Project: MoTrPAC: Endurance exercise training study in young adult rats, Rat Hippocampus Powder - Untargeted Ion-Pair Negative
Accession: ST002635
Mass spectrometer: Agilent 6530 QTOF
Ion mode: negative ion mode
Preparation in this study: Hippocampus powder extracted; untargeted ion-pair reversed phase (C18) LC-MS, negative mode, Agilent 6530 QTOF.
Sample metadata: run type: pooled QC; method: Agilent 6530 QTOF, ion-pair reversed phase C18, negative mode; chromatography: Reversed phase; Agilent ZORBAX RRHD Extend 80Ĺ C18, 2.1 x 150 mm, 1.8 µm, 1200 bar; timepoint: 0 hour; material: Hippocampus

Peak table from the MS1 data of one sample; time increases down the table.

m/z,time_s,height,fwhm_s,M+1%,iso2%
402.995,583,3.5e3,8,-,-
146.966,583,2.8e3,4,-,-
504.078,583,2.7e3,6,-,-
678.097,583,2.2e3,7,-,-
889.983,583,1.5e3,5,-,-
632.997,583,1.4e3,4,-,-
806.999,583,1.3e3,7,-,-
548.977,583,1.1e3,5,-,-
696.366,584,2.1e3,5,36,-
716.111,584,1.3e3,7,-,-
61.989,585,4.0e3,17,-,-
678.016,585,1.7e3,5,50,-
708.142,585,1.1e3,5,-,-
561.966,585,1.1e3,5,-,-
1185.092,586,2.5e3,5,25,25
539.986,586,2.2e3,5,-,-
883.998,586,1.5e3,4,-,-
1146.072,586,1.4e3,4,-,-
827.044,586,1.2e3,6,-,-
656.032,586,1.2e3,5,-,-
195.993,586,1.1e3,5,-,-
1057.951,587,2.2e3,4,-,-
1079.935,587,1.8e3,5,-,-
500.963,587,1.5e3,4,-,-
765.058,587,1.2e3,6,-,-
659.933,587,1.1e3,5,-,-
1009.990,587,1.0e3,7,-,-
507.140,588,3.1e3,7,-,-
605.107,588,2.7e3,5,-,-
709.114,588,1.7e3,7,-,-
59.015,588,1.2e3,13,-,-
1017.964,588,1.2e3,10,-,-
306.076,588,1.2e3,4,-,-
904.017,589,4.1e3,4,-,-
777.413,589,3.5e3,6,34,17
1001.984,589,2.6e3,4,40,-
780.387,589,2.4e3,7,39,-
806.047,590,3.4e3,3,-,-
1107.139,590,2.4e3,4,-,-
1102.081,590,2.1e3,4,-,-
1068.120,590,1.9e3,5,-,-
1180.029,590,1.8e3,5,-,-
1140.025,590,1.0e3,4,-,-
1048.078,591,3.0e3,5,-,-
1104.049,591,2.7e3,4,34,-
1146.045,591,2.5e3,4,40,31
696.143,591,2.0e3,16,36,-
820.916,591,1.9e3,3,-,-
1168.032,591,1.2e3,6,-,-
662.102,591,1.2e3,8,-,-
768.101,591,1.1e3,4,-,-
885.968,592,3.9e3,7,33,24
722.950,592,3.0e3,8,-,-
720.011,592,2.9e3,8,-,-
782.018,592,2.6e3,8,-,-
1169.094,592,2.0e3,6,43,-
641.207,592,1.8e3,6,-,-
545.973,592,1.6e3,9,-,-
1010.131,592,1.3e3,4,-,-
716.936,592,1.2e3,8,-,-
1042.055,592,1.0e3,7,55,-
1062.945,593,3.8e3,7,-,-
1113.130,593,3.8e3,10,53,25
685.006,593,3.7e3,6,-,-
436.957,593,2.5e3,7,-,-
863.986,593,1.9e3,5,-,-
1138.929,593,1.1e3,4,-,-
742.991,593,1.0e3,8,-,-
1135.107,593,9.6e2,9,-,-
1134.018,594,2.4e3,7,-,-
912.076,594,2.1e3,7,-,-
807.045,594,1.8e3,10,-,-
973.002,594,1.8e3,7,-,-
1056.932,594,1.7e3,6,-,-
907.952,594,1.4e3,7,59,-
999.109,595,4.6e3,6,30,12
868.070,595,2.2e3,7,-,-
1143.971,595,2.0e3,7,41,-
1046.984,595,2.0e3,6,-,-
740.394,595,1.8e3,7,38,-
737.420,595,1.8e3,8,35,-
1070.974,595,1.5e3,8,-,-
1112.033,595,1.4e3,6,-,-
905.962,595,1.3e3,7,-,-
999.229,595,9.6e2,6,-,-
369.000,596,2.5e3,7,-,-
1136.027,596,2.2e3,5,-,-
345.010,596,1.9e3,7,-,-
681.072,596,1.6e3,7,-,-
826.038,596,1.4e3,6,-,-
739.009,596,1.2e3,5,-,-
1021.086,596,1.2e3,8,-,-
771.031,596,1.1e3,5,-,-
1084.930,596,1.1e3,7,-,-
809.983,597,4.7e3,9,26,-
1120.030,597,3.0e3,5,31,21
1158.006,597,2.6e3,6,45,-
730.979,597,1.8e3,6,-,-
530.008,597,1.8e3,13,-,-
1171.968,597,1.8e3,8,34,-
803.973,597,1.6e3,11,32,-
869.050,597,1.3e3,14,-,-
1054.983,597,1.2e3,4,-,-
441.042,597,1.1e3,8,-,-
794.019,597,1.1e3,8,-,-
670.961,597,1.1e3,13,-,-
693.001,598,4.4e3,5,16,-
1109.985,598,4.2e3,5,-,-
1088.003,598,4.2e3,6,29,-
1175.038,598,2.9e3,6,47,-
818.010,598,2.4e3,8,-,-
821.439,598,2.4e3,8,53,-
824.415,598,2.3e3,9,59,-
1142.014,598,2.1e3,6,45,-
831.964,598,1.8e3,6,-,-
532.982,598,1.7e3,15,-,-
893.898,598,1.3e3,6,-,-
697.181,598,1.3e3,8,-,-
891.011,598,1.2e3,10,-,-
552.995,598,1.2e3,8,-,-
980.933,598,1.2e3,8,-,-
892.902,598,1.0e3,6,-,-
1197.018,599,3.0e3,6,27,-
682.955,599,2.0e3,5,-,-
802.016,599,1.6e3,8,46,-
1131.970,599,1.5e3,6,-,-
986.102,599,1.2e3,5,-,-
773.084,599,1.1e3,4,-,-
513.004,599,1.1e3,6,-,-
1002.001,599,9.9e2,5,-,-
897.015,600,4.6e3,11,34,-
769.988,600,3.5e3,7,23,-
791.972,601,1.4e3,5,-,-
518.084,601,1.2e3,6,-,-
1023.986,601,1.1e3,7,-,-
673.970,601,1.1e3,9,-,-
1132.998,601,1.1e3,8,-,-
320.978,601,9.9e2,4,-,-
662.011,602,3.1e3,6,-,-
405.028,602,1.9e3,7,-,-
918.997,602,1.4e3,13,52,-
674.082,603,1.6e3,8,-,-
683.216,603,1.0e3,9,-,-
662.156,604,4.0e3,7,26,-
784.419,604,3.0e3,7,29,-
781.443,605,2.7e3,8,39,-
1015.553,605,2.0e3,15,53,-
493.108,605,1.3e3,8,-,-
1018.529,606,3.6e3,10,45,17
916.211,606,1.5e3,6,-,-
868.440,607,4.4e3,7,62,14
611.145,607,3.8e3,28,-,-
865.465,607,3.2e3,7,55,19
1059.580,608,3.5e3,11,54,24
803.840,608,1.1e3,10,-,-
61.989,611,4.6e3,22,-,-
1040.962,611,1.5e3,5,-,-
744.932,611,1.1e3,6,-,-
360.969,611,9.7e2,6,-,-
1018.979,611,9.6e2,4,-,-
700.967,612,4.5e3,6,-,-
828.444,612,3.0e3,7,48,-
722.950,612,2.2e3,6,-,-
825.470,612,2.1e3,6,41,-
766.108,612,1.5e3,6,-,-
1062.945,612,1.3e3,5,-,-
845.983,612,1.3e3,7,-,-
1084.922,612,1.2e3,5,-,-
867.965,612,9.8e2,11,-,-
404.131,613,3.8e3,5,18,-
744.127,613,1.8e3,7,-,-
1103.605,615,4.0e3,15,67,29
912.465,615,3.5e3,7,39,17
909.491,615,2.1e3,7,52,-
726.171,615,2.1e3,6,38,-
762.168,615,1.9e3,8,41,-
435.136,615,1.5e3,6,-,-
784.064,616,1.3e3,5,-,-
217.066,617,1.8e3,7,-,-
762.083,617,1.2e3,6,-,-
633.127,617,1.2e3,22,-,-
909.379,618,2.3e3,7,41,-
1071.216,618,2.1e3,8,53,28
444.069,618,1.8e3,5,-,-
527.970,618,1.2e3,17,-,-
466.049,618,1.1e3,5,-,-
871.096,618,1.0e3,5,-,-
1108.587,619,1.6e3,11,-,-
869.496,619,1.0e3,6,78,-
1093.196,619,1.0e3,7,70,-
872.472,620,1.7e3,7,-,-
346.055,620,1.2e3,11,-,-
1193.665,620,1.0e3,25,-,-
890.289,620,9.6e2,10,-,-
683.166,622,2.8e3,9,30,-
572.219,622,2.4e3,6,-,-
956.496,622,1.5e3,6,63,-
517.005,622,1.5e3,3,-,-
796.054,622,1.5e3,6,-,-
854.043,622,1.5e3,6,-,-
